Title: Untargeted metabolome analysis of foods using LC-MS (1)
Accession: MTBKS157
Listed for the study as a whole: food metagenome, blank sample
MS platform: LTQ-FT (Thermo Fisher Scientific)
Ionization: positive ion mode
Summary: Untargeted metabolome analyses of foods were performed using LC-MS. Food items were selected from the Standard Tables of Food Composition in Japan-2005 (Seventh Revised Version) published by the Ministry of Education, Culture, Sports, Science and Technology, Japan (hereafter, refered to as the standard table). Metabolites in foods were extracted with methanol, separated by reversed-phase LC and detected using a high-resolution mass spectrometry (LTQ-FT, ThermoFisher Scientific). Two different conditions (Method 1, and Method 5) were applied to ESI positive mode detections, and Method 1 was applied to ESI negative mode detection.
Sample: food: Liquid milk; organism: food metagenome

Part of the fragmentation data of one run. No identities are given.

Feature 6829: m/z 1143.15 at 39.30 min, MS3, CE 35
strong (>30%): 955.095 986.031 1020.955 1060.194 1105.835 1110.029 1113.741 1122.021 1128.398
medium (5-30%): 502.280 505.860 1028.633 1076.731 1083.696
weak (<5%): 873.529

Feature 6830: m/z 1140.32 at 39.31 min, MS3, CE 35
strong (>30%): 355.312 726.828 1054.987
medium (5-30%): 322.122 339.297 1080.763

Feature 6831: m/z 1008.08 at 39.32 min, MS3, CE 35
strong (>30%): 809.895 814.337 885.879 969.652 970.558 992.449
medium (5-30%): 588.578 600.368 628.700 631.899 662.156 679.576 688.120 710.401 722.240 745.010 746.612 793.447 801.618 810.663 813.316 822.746 846.578 853.305 857.123 869.375 951.574 956.800 963.887 966.718 972.620 977.216 983.083 988.936 993.632 995.063

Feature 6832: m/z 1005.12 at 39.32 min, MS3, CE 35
strong (>30%): 314.773 661.853 810.694 972.944 992.004
medium (5-30%): 356.353 452.393 636.272 637.192 703.760 935.130 966.447 971.687 983.237 989.050

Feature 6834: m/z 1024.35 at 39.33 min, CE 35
strong (>30%): 1008.089
medium (5-30%): 1005.206 1009.199
weak (<5%): 810.219 992.491

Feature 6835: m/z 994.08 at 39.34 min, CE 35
strong (>30%): 910.768 933.250 947.603 980.217
medium (5-30%): 600.061 833.966 836.324 873.116 885.200 907.472 915.546 917.595 925.309 927.534 928.252 931.151 944.254 954.855 956.955 960.849 963.549 964.371 975.193 977.580 979.226
weak (<5%): 467.551 807.679 859.274 875.412 884.462 891.506 913.838 950.181 955.647 957.896 976.516

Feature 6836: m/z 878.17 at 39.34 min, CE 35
strong (>30%): 864.320
medium (5-30%): 861.753

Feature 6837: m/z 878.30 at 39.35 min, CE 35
strong (>30%): 864.422
weak (<5%): 851.613 865.913

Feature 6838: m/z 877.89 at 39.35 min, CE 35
strong (>30%): 864.166
medium (5-30%): 861.766 864.976
weak (<5%): 810.491 853.050 867.946

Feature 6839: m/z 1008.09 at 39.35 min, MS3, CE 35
strong (>30%): 710.621 755.137 810.145 810.976 942.349 992.231 992.956
medium (5-30%): 471.591 479.164 584.501 589.690 602.037 657.675 682.589 698.203 709.434 757.631 759.654 774.168 788.511 815.087 853.113 854.198 862.592 870.744 911.155 921.500 937.405 939.537 967.740 969.999 970.667 989.169 995.485 997.094 998.169

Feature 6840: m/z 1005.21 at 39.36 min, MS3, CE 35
strong (>30%): 466.608 487.017 590.016 812.958 936.062 943.622 969.964 973.755
medium (5-30%): 341.386 552.387 710.484 759.269 799.414 810.449 811.354 878.536 906.721 992.728

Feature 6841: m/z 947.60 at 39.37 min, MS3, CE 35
strong (>30%): 847.731 925.379 927.776
medium (5-30%): 762.514 869.738
weak (<5%): 921.118

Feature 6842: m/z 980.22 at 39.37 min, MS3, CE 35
strong (>30%): 709.303 944.073 956.387 961.087 964.421
medium (5-30%): 371.101 394.600 520.734 522.403 570.476 600.289 715.423 892.267 908.203

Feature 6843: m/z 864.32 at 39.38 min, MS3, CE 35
strong (>30%): 810.195 851.527
medium (5-30%): 580.967 597.437 600.290 639.895 644.036 658.124 661.941 681.331 697.359 699.112 701.548 705.867 710.704 720.816 728.668 746.182 747.821 751.989 757.190 758.143 773.837 776.711 777.359 811.180 814.525 817.593 823.208 829.582 831.674 844.438 849.446 852.721
weak (<5%): 397.800 846.452

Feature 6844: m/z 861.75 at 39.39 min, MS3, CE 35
strong (>30%): 511.947 534.086 629.656 710.795 810.616 842.897 845.233 848.260
medium (5-30%): 502.100 572.445 713.396 777.950 811.739 843.621
weak (<5%): 695.534

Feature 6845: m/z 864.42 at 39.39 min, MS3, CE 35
strong (>30%): 589.477 746.271 768.637 810.280
medium (5-30%): 576.482 583.045 590.112 591.361 600.547 601.703 640.145 646.018 661.960 685.703 697.364 699.349 706.104 710.512 738.087 747.596 748.624 757.462 773.877 778.436 801.826 811.075 812.117 813.289 822.620 823.320 829.222 832.101 840.372 851.291 852.067 853.291

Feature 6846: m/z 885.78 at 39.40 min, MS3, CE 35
strong (>30%): 511.495 758.479 766.389
medium (5-30%): 244.372 477.798

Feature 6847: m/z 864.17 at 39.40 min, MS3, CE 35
strong (>30%): 611.089 661.987 662.925 704.016 746.202 793.599 809.947 810.971
medium (5-30%): 285.166 329.305 387.326 392.900 467.944 500.585 501.388 522.022 571.936 584.230 625.744 654.343 711.134 712.077 740.597 750.669 757.585 768.582 789.268 812.924 834.765 849.056 852.883
weak (<5%): 569.098 695.012 742.294 801.578

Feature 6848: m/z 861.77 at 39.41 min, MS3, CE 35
strong (>30%): 325.284 339.438 597.866 702.027 746.055 748.558 784.618 810.087 812.981 842.234
medium (5-30%): 441.862 728.481 754.648 822.581 845.705

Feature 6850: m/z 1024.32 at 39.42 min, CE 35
strong (>30%): 1008.062
medium (5-30%): 810.156 992.368 1005.348 1008.892
weak (<5%): 710.606 939.568 940.616 988.968 993.098 1010.001

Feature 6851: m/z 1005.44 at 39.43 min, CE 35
strong (>30%): 910.674 933.386 947.601 980.249 991.390
medium (5-30%): 855.626 859.037 864.127 865.264 870.657 875.640 879.301 881.795 884.682 891.257 891.995 905.786 913.116 913.907 914.692 920.674 921.981 927.920 929.871 930.885 943.636 944.584 946.149 948.317 960.750 974.736 977.530 985.994 986.638 989.458 995.181

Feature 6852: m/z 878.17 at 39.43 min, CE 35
strong (>30%): 864.248
medium (5-30%): 861.740
weak (<5%): 865.152

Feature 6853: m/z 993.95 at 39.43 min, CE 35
strong (>30%): 933.319 947.436 980.037
medium (5-30%): 601.013 873.130 875.649 884.592 890.356 905.252 907.573 910.598 913.499 914.280 920.632 926.120 929.572 931.503 932.475 944.106 946.229 948.041 948.886 954.413 955.095 955.833 957.073 960.700 962.660 963.550 967.245 972.218 974.703 976.564 981.182 985.431
weak (<5%): 927.674

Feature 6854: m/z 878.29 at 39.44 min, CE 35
strong (>30%): 864.291
medium (5-30%): 861.682
weak (<5%): 662.158 810.199

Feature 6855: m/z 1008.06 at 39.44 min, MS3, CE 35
strong (>30%): 419.857 745.983 809.914 841.000 871.799 992.432 993.262
medium (5-30%): 336.879 426.940 435.486 583.122 618.377 642.440 661.385 697.478 701.994 709.192 711.030 711.661 747.993 754.364 757.559 758.573 775.354 791.336 810.619 815.349 853.625 895.668 914.137 950.749 952.165 967.248 973.830 994.364 1001.009

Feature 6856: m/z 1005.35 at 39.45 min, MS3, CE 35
strong (>30%): 398.128 460.635 758.950 801.758 811.165 929.586 939.653 958.533 984.308 988.907
medium (5-30%): 694.350 704.188 745.892 769.672 811.766

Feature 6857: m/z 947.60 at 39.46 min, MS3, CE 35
strong (>30%): 904.219 910.766 927.871 934.492
medium (5-30%): 372.351 420.529 450.282 535.029 591.551 599.969 854.529 911.538 924.714

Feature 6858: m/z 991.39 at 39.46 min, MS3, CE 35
strong (>30%): 836.591 863.916 884.474 910.871 943.901 947.620 954.835 959.900
medium (5-30%): 397.503 521.460 556.258 591.754 674.084 849.815 890.719 891.484 928.957 933.180 937.076 949.623 960.849 976.848
weak (<5%): 494.254 505.223 621.590 681.207 812.336 865.099 921.559 926.150

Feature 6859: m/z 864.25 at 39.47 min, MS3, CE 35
strong (>30%): 589.437 685.939 711.512 746.111 751.837 774.639 776.915 805.088 809.669 810.525 828.794 832.403 851.800 852.767
medium (5-30%): 334.975 341.351 367.145 387.247 435.789 451.307 611.449 629.869 747.627 756.128 757.478 758.575 768.082 778.512 792.542 794.955 831.589 833.099 834.185
weak (<5%): 637.350

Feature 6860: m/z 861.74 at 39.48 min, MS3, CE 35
strong (>30%): 565.293 710.887 764.906 801.592 810.399 829.090 854.273
medium (5-30%): 329.592 581.521 589.622 640.893 757.481 769.478 785.664 829.845 843.681 848.270

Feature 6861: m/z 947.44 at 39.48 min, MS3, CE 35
strong (>30%): 840.842 898.889 927.614
medium (5-30%): 323.146 325.416 373.059 561.706 586.122 595.494 681.329 740.879 778.331 834.980 907.372

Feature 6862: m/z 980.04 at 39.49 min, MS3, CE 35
strong (>30%): 859.590 927.577 929.912 960.783
medium (5-30%): 731.640 762.875 858.624 892.155 908.838 962.670

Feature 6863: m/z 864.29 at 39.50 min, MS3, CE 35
strong (>30%): 341.492 402.879 454.249 607.056 639.138 645.611 662.171 705.543 710.224 718.228 747.265 751.618 755.784 802.202 810.054 810.760 851.339 853.106
medium (5-30%): 244.090 256.367 361.276 402.093 455.131 476.427 561.236 625.620 628.386 648.497 655.477 656.089 703.536 757.836 801.553 809.346 814.957 817.693

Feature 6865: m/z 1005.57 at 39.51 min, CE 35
strong (>30%): 933.478 947.609 980.112 988.993 991.338
medium (5-30%): 600.417 813.255 838.455 864.333 881.331 884.795 891.014 904.001 905.132 910.634 911.379 913.192 927.637 928.533 929.512 930.124 943.789 945.903 946.833 956.394 960.849 963.760 970.830 974.739 976.897 986.705 992.084
weak (<5%): 805.106 859.837 911.979 983.938

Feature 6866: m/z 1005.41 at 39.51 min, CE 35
strong (>30%): 910.816 933.187 947.494 980.134 988.963 991.451
medium (5-30%): 859.055 881.654 884.715 888.866 907.949 913.317 914.304 924.796 930.005 931.294 945.432 946.373 955.999 961.930 963.513 972.091 974.627 977.150 984.054 985.928 986.693 990.248
weak (<5%): 519.483 827.817 887.930 928.547 934.085 937.756 966.421 994.813

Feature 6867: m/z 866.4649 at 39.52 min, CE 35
strong (>30%): 662.350 699.157 710.591 776.908 810.203 811.164 852.928 854.604
medium (5-30%): 600.102 722.578 834.155

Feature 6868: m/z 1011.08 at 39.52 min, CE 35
strong (>30%): 810.163 973.319 992.142 992.743 993.470
medium (5-30%): 589.418 600.025 632.090 696.148 697.379 710.589 711.388 746.167 754.451 757.776 811.167 814.658 852.847 853.452 886.459 900.915 939.492 940.744 944.976 952.195 954.547 962.740 966.811 969.580 977.800 984.052 984.916 988.972 995.667 996.925 1000.816

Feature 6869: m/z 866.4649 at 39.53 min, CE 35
strong (>30%): 810.077 811.345 826.841 834.493 850.646 852.962 854.505
medium (5-30%): 661.826 746.270 776.658 794.816 814.948

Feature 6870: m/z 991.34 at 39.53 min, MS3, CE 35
strong (>30%): 600.205 671.299 816.935 881.692 890.794 928.621
medium (5-30%): 304.130 570.532 857.283 863.806 865.134 946.713

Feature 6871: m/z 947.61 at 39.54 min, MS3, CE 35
strong (>30%): 858.923 896.835 922.132 923.987 924.971 928.124
medium (5-30%): 468.258 519.417 543.543 560.477 600.107 618.545 625.635 680.590 729.893 743.840 792.869 816.974 824.517 833.158 880.447 883.254 884.489 885.602 899.185 903.177 908.199 909.871 916.928 920.797 923.170 925.863 927.114 932.553 937.575
weak (<5%): 869.178
